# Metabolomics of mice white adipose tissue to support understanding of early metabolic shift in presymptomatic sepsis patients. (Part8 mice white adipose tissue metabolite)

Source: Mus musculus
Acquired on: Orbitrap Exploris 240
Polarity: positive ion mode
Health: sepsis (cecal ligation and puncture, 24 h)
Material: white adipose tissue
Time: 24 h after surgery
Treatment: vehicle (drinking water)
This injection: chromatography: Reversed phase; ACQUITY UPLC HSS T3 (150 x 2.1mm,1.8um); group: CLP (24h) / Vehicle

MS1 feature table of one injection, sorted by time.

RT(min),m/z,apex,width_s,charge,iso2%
7.88,98.984,6.0e5,3,-,-
7.88,254.994,5.8e5,3,-,-
7.88,350.987,5.6e5,3,-,-
7.88,176.989,5.1e5,3,-,-
7.88,683.294,1.8e5,56,-,-
7.88,325.199,1.7e5,7,-,-
7.88,90.091,1.4e5,55,-,-
7.88,125.096,1.3e5,12,-,-
7.88,88.112,1.3e5,12,-,-
7.89,392.228,5.1e5,3,-,-
7.89,226.123,2.4e5,3,-,-
7.89,145.967,1.8e5,58,-,-
7.89,685.436,1.2e5,5,-,-
7.90,244.206,3.9e5,3,-,-
7.90,116.107,1.5e5,57,-,-
7.92,308.186,4.3e5,3,-,-
7.92,415.212,3.4e5,3,-,-
7.92,822.188,2.9e5,3,-,-
7.92,822.566,2.5e5,5,-,-
7.92,253.143,2.3e5,5,-,-
7.92,939.647,1.9e5,5,-,-
7.92,223.117,1.8e5,25,-,-
7.93,822.441,4.3e5,3,-,-
7.93,197.154,3.4e5,16,-,-
7.93,939.501,3.3e5,3,-,-
7.93,210.185,2.6e5,3,-,-
7.93,939.930,2.3e5,3,-,-
7.93,263.164,2.3e5,7,-,-
7.93,87.084,2.1e5,4,-,-
7.93,163.148,1.2e5,9,-,-
7.94,202.180,7.8e5,3,-,-
7.94,242.211,5.2e5,3,-,-
7.94,266.139,4.8e5,4,-,-
7.94,822.315,2.8e5,3,-,-
7.94,247.132,2.8e5,7,-,-
7.94,264.194,2.3e5,3,-,-
7.94,803.590,1.7e5,4,-,-
7.94,181.159,1.6e5,10,-,-
7.95,269.174,2.2e5,24,-,-
7.95,286.201,1.8e5,3,-,-
7.95,226.141,1.5e5,8,-,-
7.95,283.175,1.2e5,51,-,-
7.96,396.274,2.9e5,3,-,-
7.96,186.149,1.5e5,58,-,-
7.96,212.165,1.3e5,3,-,-
7.97,803.159,3.6e5,4,-,-
7.97,803.015,3.5e5,4,-,-
7.97,803.302,2.9e5,4,-,-
7.97,936.684,2.5e5,4,3,-
7.97,803.445,2.4e5,6,-,-
7.97,702.890,2.0e5,3,-,-
7.97,163.075,1.9e5,5,-,-
7.97,703.015,1.8e5,3,-,-
7.97,311.185,1.8e5,3,-,-
7.97,221.117,1.5e5,10,-,-
7.98,177.127,6.3e5,3,-,-
7.98,309.204,5.3e5,5,-,-
7.98,97.101,5.1e5,4,-,-
7.98,135.080,4.7e5,3,-,-
7.98,277.179,3.6e5,5,-,-
7.98,187.148,3.4e5,4,-,-
7.98,205.159,2.9e5,5,-,-
7.98,179.107,2.9e5,5,-,-
7.98,248.222,2.4e5,3,-,-
7.98,203.128,2.3e5,26,-,-
7.98,255.136,2.3e5,3,-,-
7.98,71.086,1.6e5,54,-,-
7.98,297.046,1.3e5,7,-,-
7.98,228.232,1.2e5,10,-,-
7.99,427.317,3.5e5,3,-,-
7.99,207.174,1.8e5,16,-,-
7.99,240.196,1.8e5,3,-,-
7.99,382.299,1.7e5,12,-,-
7.99,449.299,1.7e5,3,-,-
7.99,278.888,1.7e5,56,-,-
8.00,213.149,3.7e5,7,-,-
8.00,277.201,2.2e5,3,-,-
8.00,281.247,1.4e5,53,-,-
8.00,324.274,1.1e5,8,-,-
8.00,115.039,1.1e5,12,-,-
8.01,228.269,7.6e5,3,-,-
8.01,285.206,3.3e5,4,-,-
8.01,307.188,2.5e5,3,-,-
8.01,339.215,2.4e5,3,-,-
8.01,153.127,1.5e5,12,-,-
8.01,84.081,1.0e5,9,-,-
8.01,158.097,1.0e5,9,-,-
8.02,295.190,5.4e5,3,-,-
8.02,318.281,5.2e5,3,-,-
8.02,490.265,3.9e5,2,-,-
8.02,297.242,2.6e5,5,-,-
8.02,382.837,2.5e5,79,-,-
8.02,279.232,2.1e5,8,-,-
8.02,241.143,2.1e5,4,-,-
8.02,302.232,1.7e5,3,-,-
8.02,130.086,1.3e5,10,-,-
8.02,251.164,1.1e5,8,-,-
8.04,446.238,3.4e5,3,-,-
8.04,313.077,2.1e5,7,-,-
8.04,213.185,2.0e5,22,-,-
8.04,333.300,1.5e5,51,-,-
8.05,369.384,3.0e5,20,-,-
8.05,196.170,2.1e5,35,-,-
8.05,500.379,1.9e5,7,-,-
8.05,287.233,1.8e5,3,-,-
8.06,381.298,5.4e5,24,-,-
8.06,758.569,1.7e5,48,-,-
8.06,146.081,1.2e5,43,-,-
8.06,137.132,1.1e5,3,-,-
8.07,361.327,6.9e5,20,-,-
8.07,376.298,5.5e5,20,-,-
8.07,223.169,3.4e5,13,-,-
8.07,210.185,2.7e5,4,-,-
8.07,217.107,2.2e5,16,-,-
8.07,203.081,1.4e5,24,-,-
8.08,460.270,6.4e5,3,-,-
8.08,281.138,5.5e5,3,-,-
8.08,384.275,5.1e5,4,-,-
8.08,488.301,4.6e5,3,-,-
8.08,389.230,4.1e5,3,-,-
8.08,349.237,4.0e5,3,-,-
8.08,548.322,3.7e5,3,-,-
8.08,319.175,3.4e5,3,-,-
8.08,184.170,3.4e5,3,-,-
8.08,453.168,3.3e5,3,-,-
8.08,236.907,3.2e5,85,-,-
8.08,397.201,2.8e5,3,-,-
8.08,295.118,2.6e5,3,-,-
8.08,562.337,2.5e5,3,-,-
8.08,172.153,1.6e5,58,-,-
8.08,341.305,1.6e5,16,-,-
8.08,226.951,1.6e5,57,-,-
8.08,299.222,1.4e5,6,-,-
8.08,298.877,1.4e5,52,-,-
8.09,173.154,3.8e5,5,-,-
8.09,236.165,3.7e5,3,-,-
8.09,620.363,3.5e5,3,-,-
8.09,115.112,3.2e5,3,-,-
8.09,271.188,3.1e5,5,-,-
8.09,372.244,2.1e5,59,-,-
8.09,288.225,1.7e5,58,-,-
8.09,364.834,1.3e5,18,-,-
8.09,295.226,1.3e5,9,-,-
8.09,127.112,1.2e5,18,-,-
8.09,241.180,1.1e5,8,-,-
8.09,129.052,9.3e4,7,-,-
8.10,225.091,4.7e5,3,-,-
8.10,254.211,4.4e5,3,-,-
8.10,272.222,3.9e5,3,-,-
8.10,267.157,1.0e5,10,-,-
8.11,217.122,8.0e5,3,-,-
8.11,230.248,7.8e5,3,-,-
8.11,214.253,5.1e5,4,-,-
8.11,359.316,3.2e5,19,-,-
8.11,258.279,2.2e5,3,-,-
8.11,371.315,1.5e5,54,-,-
8.11,444.807,1.1e5,18,-,-
8.12,225.128,3.0e5,3,-,-
8.12,283.188,2.3e5,3,-,-
8.12,175.148,1.9e5,7,-,-
8.12,229.199,1.4e5,3,-,-
8.12,189.978,8.9e4,13,-,-
8.13,129.055,7.6e5,3,-,-
8.13,189.112,7.0e5,3,-,-
8.13,430.347,7.0e5,3,-,-
8.13,253.180,4.6e5,7,-,-
8.13,143.070,4.2e5,3,-,-
8.13,331.217,3.3e5,3,-,-
8.13,111.044,2.7e5,3,-,-
8.13,130.159,2.6e5,60,-,-
8.13,377.300,2.4e5,5,-,-
8.13,226.217,1.7e5,3,-,-
8.13,115.075,1.4e5,12,-,-
8.13,215.093,1.1e5,49,-,-
8.13,133.101,8.3e4,4,-,-
8.14,249.146,8.0e5,3,-,-
8.14,135.117,4.0e5,3,-,-
8.14,177.127,3.9e5,5,-,-
8.14,706.328,3.9e5,3,-,-
8.14,200.237,3.1e5,3,-,-
8.14,149.132,2.8e5,4,-,-
8.14,253.141,2.5e5,5,-,-
8.14,304.248,2.1e5,60,-,-
8.14,153.091,1.5e5,30,-,-
8.14,167.143,1.3e5,10,-,-
8.14,139.075,1.3e5,7,-,-
8.14,146.974,1.1e5,15,-,-
8.14,190.077,8.9e4,7,-,-
8.16,310.235,7.0e5,3,-,-
8.16,294.206,3.9e5,3,-,-
8.16,219.174,3.7e5,5,-,-
8.16,153.127,3.4e5,4,-,-
8.16,201.128,3.3e5,3,-,-
8.16,149.096,3.1e5,3,-,-
8.16,149.060,3.0e5,3,-,-
8.16,239.200,2.9e5,4,-,-
8.16,294.183,1.9e5,3,-,-
8.16,604.368,1.4e5,3,-,-
8.16,271.227,1.1e5,9,-,-
8.16,137.132,1.1e5,7,-,-
